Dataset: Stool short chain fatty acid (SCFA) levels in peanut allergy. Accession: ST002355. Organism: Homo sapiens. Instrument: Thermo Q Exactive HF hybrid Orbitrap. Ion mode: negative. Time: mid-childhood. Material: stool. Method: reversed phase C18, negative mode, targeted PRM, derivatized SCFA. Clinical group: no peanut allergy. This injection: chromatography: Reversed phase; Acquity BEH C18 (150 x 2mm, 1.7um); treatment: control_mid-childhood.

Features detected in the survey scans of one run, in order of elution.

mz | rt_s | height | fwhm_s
289.9373 | 421 | 7.4e3 | 56
222.8992 | 421 | 6.2e3 | 17
235.9898 | 421 | 1.6e4 | 2
269.8455 | 421 | 8.0e3 | 50
433.8722 | 421 | 6.7e3 | 20
301.9188 | 422 | 1.5e4 | 65
173.9958 | 422 | 6.4e3 | 5
190.9927 | 422 | 5.9e3 | 7
218.9343 | 422 | 5.7e3 | 1
241.8922 | 422 | 2.3e4 | 65
209.9211 | 422 | 1.9e4 | 13
311.8755 | 422 | 7.6e3 | 31
242.8749 | 422 | 6.4e3 | 20
165.8938 | 422 | 2.9e4 | 62
326.9893 | 422 | 7.4e3 | 11
309.8801 | 422 | 7.2e3 | 51
166.9427 | 422 | 6.5e3 | 8
335.1004 | 423 | 9.2e3 | 3
267.8874 | 423 | 6.1e3 | 5
213.8731 | 423 | 1.2e4 | 43
340.0791 | 423 | 8.8e3 | 3
341.0898 | 423 | 6.5e3 | 2
429.8604 | 423 | 6.1e3 | 10
420.8421 | 423 | 1.7e4 | 66
207.0509 | 423 | 9.1e3 | 64
222.0520 | 423 | 7.3e3 | 4
305.9183 | 423 | 6.4e3 | 12
330.0505 | 423 | 1.1e4 | 3
357.0696 | 423 | 7.7e3 | 2
194.8554 | 423 | 6.7e3 | 49
159.8932 | 424 | 1.7e4 | 67
229.9374 | 424 | 6.2e3 | 54
252.9966 | 424 | 5.7e3 | 4
355.8626 | 424 | 5.6e3 | 8
226.9008 | 424 | 8.5e3 | 42
256.8900 | 424 | 8.7e3 | 63
488.8296 | 424 | 6.4e3 | 36
332.9226 | 424 | 5.8e3 | 5
362.1002 | 424 | 1.1e4 | 3
206.8401 | 424 | 6.3e3 | 12
159.0656 | 424 | 6.0e3 | 14
223.0284 | 425 | 1.2e4 | 3
339.0740 | 425 | 1.1e4 | 3
251.8639 | 425 | 2.1e4 | 45
187.8732 | 425 | 1.9e4 | 36
245.9890 | 425 | 6.0e3 | 13
265.8904 | 425 | 1.3e4 | 65
177.8443 | 425 | 7.0e3 | 42
233.9107 | 425 | 6.0e3 | 11
321.9431 | 425 | 5.7e3 | 2
241.0390 | 426 | 1.9e4 | 2
186.9291 | 426 | 1.2e4 | 37
324.8593 | 426 | 9.0e3 | 10
212.9107 | 426 | 5.7e3 | 19
370.8872 | 426 | 5.7e3 | 6
277.0159 | 426 | 5.6e3 | 2
235.9899 | 426 | 1.6e4 | 5
189.9208 | 426 | 1.3e4 | 68
480.1396 | 426 | 6.6e3 | 3
167.0708 | 426 | 5.6e3 | 8
233.0042 | 426 | 5.5e3 | 3
215.8867 | 426 | 9.6e3 | 45
287.0165 | 426 | 5.7e3 | 8
155.8649 | 427 | 9.3e3 | 64
199.0022 | 427 | 7.2e3 | 12
160.9148 | 427 | 6.2e3 | 16
230.9001 | 427 | 6.1e3 | 40
304.9872 | 427 | 6.0e3 | 7
205.0092 | 427 | 5.8e3 | 3
179.0345 | 427 | 6.0e3 | 8
339.9089 | 427 | 1.2e4 | 56
175.0182 | 427 | 5.9e3 | 18
337.8895 | 427 | 5.5e3 | 13
195.8106 | 428 | 2.8e4 | 135
212.9791 | 428 | 2.1e4 | 66
172.8297 | 428 | 1.3e4 | 63
159.1020 | 428 | 8.1e3 | 9
251.8225 | 428 | 7.5e3 | 7
185.0815 | 428 | 6.4e3 | 22
157.0863 | 428 | 6.1e3 | 3
252.9960 | 428 | 6.1e3 | 5
265.0310 | 428 | 5.7e3 | 10
171.0270 | 428 | 5.6e3 | 3
248.9994 | 428 | 6.6e3 | 16
317.1511 | 428 | 7.7e3 | 2
184.8969 | 428 | 6.4e3 | 14
185.0063 | 428 | 6.3e3 | 9
351.0092 | 428 | 6.1e3 | 12
259.8166 | 429 | 2.2e4 | 55
321.9041 | 430 | 9.3e3 | 63
174.9978 | 430 | 8.0e3 | 13
161.9023 | 430 | 6.0e3 | 8
161.8934 | 430 | 1.1e4 | 58
396.1801 | 430 | 6.9e3 | 7
225.9156 | 431 | 1.3e4 | 47
218.9823 | 431 | 5.7e3 | 30
209.9211 | 431 | 1.7e4 | 5
166.9262 | 431 | 9.8e3 | 26
262.8516 | 431 | 8.6e3 | 63
221.0243 | 431 | 5.7e3 | 4
233.0024 | 431 | 6.3e3 | 13
182.8963 | 431 | 5.9e3 | 9
237.8977 | 431 | 5.6e3 | 11
180.0410 | 431 | 2.2e4 | 3
387.0955 | 431 | 1.5e4 | 3
226.9276 | 431 | 9.7e3 | 24
314.8513 | 431 | 5.6e3 | 16
218.9887 | 432 | 1.4e4 | 58
195.0247 | 432 | 6.0e3 | 11
233.0043 | 432 | 5.9e3 | 14
288.9009 | 432 | 5.7e3 | 2
377.0666 | 432 | 1.7e4 | 3
234.9120 | 432 | 1.2e4 | 65
409.0775 | 432 | 1.1e4 | 3
379.0637 | 432 | 6.6e3 | 2
265.8869 | 432 | 8.8e3 | 34
403.8791 | 432 | 8.4e3 | 64
236.8780 | 432 | 5.5e3 | 4
189.8704 | 432 | 1.3e4 | 41
170.8703 | 432 | 6.5e3 | 9
254.8925 | 433 | 1.0e4 | 59
266.9903 | 433 | 7.0e3 | 50
158.0816 | 433 | 6.0e3 | 13
320.9042 | 433 | 5.6e3 | 3
206.8400 | 433 | 5.6e3 | 4
373.0114 | 433 | 5.5e3 | 7
154.0139 | 433 | 6.1e3 | 5
202.9971 | 433 | 5.5e3 | 5
234.9344 | 433 | 7.6e3 | 27
267.1607 | 433 | 5.8e3 | 2
317.0896 | 434 | 2.3e4 | 3
193.0503 | 434 | 8.6e3 | 7
356.0743 | 434 | 8.0e3 | 3
362.9417 | 434 | 8.3e3 | 64
182.9769 | 434 | 6.4e3 | 49
236.0678 | 434 | 2.1e4 | 3
212.0977 | 434 | 9.7e3 | 4
291.8656 | 434 | 7.5e3 | 26
346.0454 | 435 | 2.5e4 | 3
209.9211 | 435 | 1.8e4 | 6
373.0645 | 435 | 8.7e3 | 2
348.0425 | 435 | 8.5e3 | 2
295.8822 | 435 | 5.5e3 | 11
209.1856 | 435 | 6.8e3 | 2
164.8970 | 435 | 1.2e4 | 46
160.9821 | 435 | 6.1e3 | 13
190.9933 | 435 | 6.0e3 | 7
192.9891 | 435 | 2.3e4 | 66
293.1262 | 436 | 6.4e3 | 2
218.9633 | 436 | 6.4e3 | 23
298.8878 | 436 | 5.5e3 | 3
235.9898 | 436 | 1.7e4 | 2
223.0837 | 436 | 7.8e3 | 2
305.9184 | 436 | 5.6e3 | 3
296.1448 | 436 | 5.5e3 | 2
214.1448 | 436 | 6.5e3 | 10
173.9441 | 436 | 5.9e3 | 7
314.8746 | 437 | 6.3e3 | 16
185.0064 | 437 | 6.2e3 | 20
182.0646 | 437 | 1.1e4 | 3
202.9972 | 437 | 5.9e3 | 2
373.0113 | 437 | 5.7e3 | 5
208.8371 | 437 | 7.6e3 | 24
174.9981 | 437 | 7.5e3 | 6
252.0993 | 437 | 6.7e3 | 2
256.8467 | 438 | 5.6e3 | 6
315.8338 | 438 | 1.0e4 | 63
362.9698 | 438 | 6.7e3 | 3
310.1576 | 438 | 1.8e4 | 4
329.0746 | 438 | 1.4e4 | 3
174.8285 | 438 | 5.8e3 | 8
179.0458 | 438 | 1.4e4 | 3
171.9312 | 438 | 6.8e3 | 35
304.0526 | 438 | 6.0e3 | 2
176.9225 | 438 | 5.5e3 | 3
302.0555 | 439 | 1.6e4 | 4
364.9675 | 439 | 6.0e3 | 2
252.9962 | 439 | 5.7e3 | 7
180.8124 | 439 | 5.5e3 | 13
164.8355 | 439 | 6.2e3 | 15
206.8401 | 439 | 5.9e3 | 24
307.0475 | 439 | 1.2e4 | 3
211.8307 | 439 | 1.0e4 | 25
332.9329 | 439 | 6.1e3 | 4
246.0287 | 440 | 2.5e4 | 2
235.9904 | 440 | 1.5e4 | 4
235.8639 | 440 | 1.1e4 | 2
317.9457 | 440 | 6.7e3 | 30
168.9056 | 440 | 5.9e3 | 7
261.0421 | 440 | 1.4e4 | 3
203.1479 | 440 | 1.4e4 | 3
310.1052 | 440 | 8.0e3 | 3
174.8286 | 440 | 6.8e3 | 14
190.9932 | 440 | 6.3e3 | 2
420.2150 | 440 | 2.9e4 | 3
209.9211 | 440 | 1.6e4 | 2
456.1919 | 440 | 7.5e3 | 3
225.0619 | 440 | 6.5e3 | 3
219.8454 | 441 | 1.3e4 | 58
326.9043 | 441 | 6.0e3 | 39
233.0044 | 442 | 6.2e3 | 4
265.0310 | 442 | 5.9e3 | 4
202.9182 | 442 | 5.8e3 | 5
235.9906 | 443 | 1.6e4 | 3
302.9915 | 443 | 1.1e4 | 55
228.9030 | 443 | 9.1e3 | 63
174.9966 | 443 | 7.2e3 | 13
214.0486 | 443 | 5.5e3 | 2
364.1327 | 443 | 8.7e3 | 3
395.0354 | 443 | 6.9e3 | 43
278.0787 | 443 | 6.0e3 | 1
359.1408 | 443 | 2.8e4 | 4
242.8748 | 443 | 6.8e3 | 4
298.8879 | 443 | 6.3e3 | 8
159.8862 | 443 | 6.2e3 | 14
393.0359 | 444 | 6.0e3 | 3
345.8648 | 444 | 5.5e3 | 3
340.0227 | 444 | 1.1e4 | 2
174.9975 | 444 | 7.0e3 | 6
327.8599 | 444 | 6.6e3 | 13
305.9184 | 444 | 6.1e3 | 18
237.8977 | 444 | 5.7e3 | 10
229.8744 | 444 | 1.3e4 | 66
314.8513 | 445 | 6.3e3 | 7
384.9950 | 445 | 5.9e3 | 3
235.9904 | 445 | 1.5e4 | 3
288.9371 | 445 | 7.0e3 | 52
293.1261 | 445 | 1.1e4 | 3
243.0097 | 446 | 7.0e3 | 34
253.0509 | 446 | 6.0e3 | 2
199.0973 | 446 | 8.7e3 | 19
209.9211 | 446 | 1.7e4 | 6
433.8723 | 446 | 6.9e3 | 14
253.8271 | 446 | 5.7e3 | 5
190.9933 | 447 | 7.1e3 | 7
307.8567 | 447 | 6.4e3 | 3
154.0139 | 447 | 5.9e3 | 7
224.0677 | 447 | 2.9e4 | 3
283.9547 | 447 | 5.5e3 | 6
166.0140 | 447 | 2.5e4 | 4
235.0202 | 447 | 6.5e3 | 24
373.0113 | 447 | 5.9e3 | 12
325.0982 | 447 | 1.7e4 | 3
210.0519 | 447 | 1.6e4 | 3
175.0182 | 447 | 6.1e3 | 27
295.1133 | 447 | 6.0e3 | 4
178.0254 | 447 | 5.5e3 | 3
151.0393 | 448 | 1.1e4 | 47
291.8842 | 448 | 6.0e3 | 9
185.0815 | 448 | 5.7e3 | 7
235.9906 | 448 | 1.6e4 | 3
158.0816 | 448 | 6.5e3 | 23
355.8626 | 448 | 5.9e3 | 4
255.8580 | 448 | 7.0e3 | 37
173.9441 | 449 | 5.6e3 | 18
218.9633 | 449 | 6.1e3 | 16
319.0229 | 449 | 5.7e3 | 5
265.9512 | 450 | 1.2e4 | 65
235.9921 | 450 | 1.2e4 | 1
159.0656 | 450 | 5.5e3 | 10
209.9212 | 450 | 1.5e4 | 9
271.0416 | 450 | 6.2e3 | 2
252.9957 | 450 | 5.7e3 | 9
363.0778 | 451 | 1.7e4 | 3
168.8357 | 451 | 1.6e4 | 63
378.1678 | 451 | 9.5e3 | 2
174.9968 | 451 | 7.2e3 | 11
319.1670 | 451 | 1.0e4 | 3
233.9107 | 451 | 6.2e3 | 9
322.0606 | 451 | 5.7e3 | 2
422.2307 | 451 | 1.9e4 | 3
291.8656 | 451 | 5.7e3 | 8
171.9465 | 451 | 5.7e3 | 19
190.9930 | 452 | 8.6e3 | 5
174.9976 | 452 | 8.2e3 | 11
222.9836 | 452 | 6.2e3 | 25
321.1924 | 452 | 2.7e4 | 17
294.0739 | 452 | 9.7e3 | 3
320.8915 | 452 | 8.6e3 | 64
358.9957 | 452 | 6.3e3 | 14
170.8327 | 452 | 2.2e4 | 63
177.0400 | 452 | 7.9e3 | 63
237.8977 | 452 | 5.7e3 | 3
445.1236 | 452 | 2.6e4 | 3
473.1438 | 452 | 8.8e3 | 2
164.0460 | 452 | 8.0e3 | 64
257.9194 | 452 | 6.7e3 | 44
184.8968 | 452 | 6.6e3 | 16
203.1479 | 453 | 2.3e4 | 3
235.9905 | 453 | 1.5e4 | 3
208.0362 | 453 | 1.3e4 | 3
164.8356 | 453 | 5.7e3 | 7
314.8514 | 453 | 5.5e3 | 2
186.9985 | 454 | 7.8e3 | 53
456.1900 | 454 | 5.8e3 | 2
265.0310 | 454 | 5.5e3 | 4
190.9934 | 454 | 8.5e3 | 4
251.8225 | 454 | 6.8e3 | 2
172.9292 | 454 | 6.4e3 | 7
185.0815 | 454 | 5.5e3 | 4
262.9765 | 455 | 1.9e4 | 24
195.0247 | 455 | 6.4e3 | 16
376.1683 | 455 | 5.6e3 | 2
378.1679 | 455 | 8.2e3 | 2
327.8599 | 455 | 5.9e3 | 8
191.9310 | 455 | 5.5e3 | 2
242.8750 | 456 | 7.1e3 | 2
311.0167 | 456 | 5.5e3 | 5
365.0411 | 456 | 5.9e3 | 2
243.0096 | 456 | 5.6e3 | 3
190.9931 | 456 | 7.5e3 | 2
298.8879 | 456 | 5.9e3 | 15
307.8567 | 456 | 5.8e3 | 4
311.8755 | 456 | 5.5e3 | 7
179.0345 | 456 | 1.1e4 | 31
433.8723 | 457 | 6.3e3 | 20
321.9431 | 457 | 5.5e3 | 4
476.1797 | 457 | 1.1e4 | 2
350.1266 | 457 | 5.5e3 | 1
318.8755 | 457 | 7.2e3 | 11
159.0656 | 458 | 6.4e3 | 5
237.8977 | 458 | 5.7e3 | 3
154.8978 | 458 | 6.7e3 | 20
154.0139 | 458 | 5.7e3 | 26
171.1021 | 458 | 2.1e4 | 27
329.0073 | 458 | 5.7e3 | 14
190.9932 | 459 | 6.9e3 | 2
253.0309 | 459 | 6.3e3 | 39
324.9936 | 459 | 5.6e3 | 6
226.9006 | 460 | 6.4e3 | 8
235.9905 | 460 | 1.6e4 | 3
310.0687 | 460 | 6.1e3 | 2
368.9999 | 460 | 6.1e3 | 13
195.9243 | 460 | 6.7e3 | 2
429.8606 | 460 | 6.4e3 | 7
209.9212 | 461 | 1.7e4 | 16
190.9933 | 461 | 8.4e3 | 2
488.8297 | 461 | 6.0e3 | 11
364.1887 | 461 | 9.5e3 | 3
271.0416 | 461 | 6.9e3 | 17
424.8192 | 461 | 5.7e3 | 6
248.9994 | 462 | 7.2e3 | 46
237.8977 | 462 | 5.7e3 | 3
168.0021 | 462 | 6.4e3 | 38
235.8616 | 462 | 1.5e4 | 6
201.9059 | 462 | 1.3e4 | 65
190.9931 | 463 | 8.9e3 | 2
172.9292 | 463 | 5.7e3 | 8
305.0071 | 463 | 5.5e3 | 6
241.0391 | 463 | 2.6e4 | 3
211.9924 | 463 | 6.9e3 | 49
436.8780 | 463 | 6.6e3 | 8
291.8656 | 463 | 6.4e3 | 4
201.0542 | 463 | 5.9e3 | 7
223.0284 | 464 | 2.2e4 | 3
235.9904 | 464 | 1.6e4 | 3
294.9823 | 464 | 1.3e4 | 17
277.0159 | 464 | 6.0e3 | 2
288.0445 | 464 | 5.9e3 | 1
367.0041 | 464 | 1.3e4 | 41
420.2152 | 464 | 8.2e3 | 3
235.0202 | 464 | 7.2e3 | 28
256.0499 | 464 | 7.1e3 | 3
174.9972 | 464 | 7.1e3 | 4
266.0788 | 464 | 6.1e3 | 3
292.0946 | 464 | 6.4e3 | 2
314.8746 | 465 | 6.3e3 | 19
171.9465 | 465 | 6.7e3 | 3
372.9028 | 465 | 5.8e3 | 19
287.0567 | 465 | 1.4e4 | 3
170.9869 | 465 | 1.2e4 | 28
333.0623 | 465 | 1.0e4 | 3
190.9933 | 465 | 9.1e3 | 2
305.9184 | 465 | 5.9e3 | 4
256.8467 | 466 | 6.5e3 | 26
222.8993 | 466 | 6.3e3 | 33
213.0155 | 466 | 2.3e4 | 39
174.9973 | 466 | 6.8e3 | 3
307.8566 | 466 | 5.9e3 | 9
266.9254 | 466 | 5.5e3 | 2
417.0014 | 466 | 6.2e3 | 15
190.9932 | 466 | 8.2e3 | 2
185.9685 | 466 | 6.7e3 | 4
242.8749 | 466 | 6.5e3 | 11
332.9227 | 466 | 6.0e3 | 2
162.9982 | 467 | 6.2e3 | 4
189.1129 | 467 | 2.0e4 | 26
291.8843 | 467 | 6.2e3 | 17
257.9194 | 467 | 5.9e3 | 5
305.0072 | 468 | 5.9e3 | 4
174.9968 | 468 | 7.1e3 | 2
265.0111 | 469 | 8.2e3 | 59
338.1595 | 469 | 7.9e3 | 2
429.1728 | 469 | 6.0e3 | 2
365.1783 | 469 | 6.8e3 | 2
301.0322 | 469 | 5.8e3 | 2
301.1763 | 469 | 7.6e3 | 2
193.0504 | 469 | 6.1e3 | 7
195.0248 | 469 | 5.9e3 | 11
384.9950 | 470 | 6.2e3 | 16
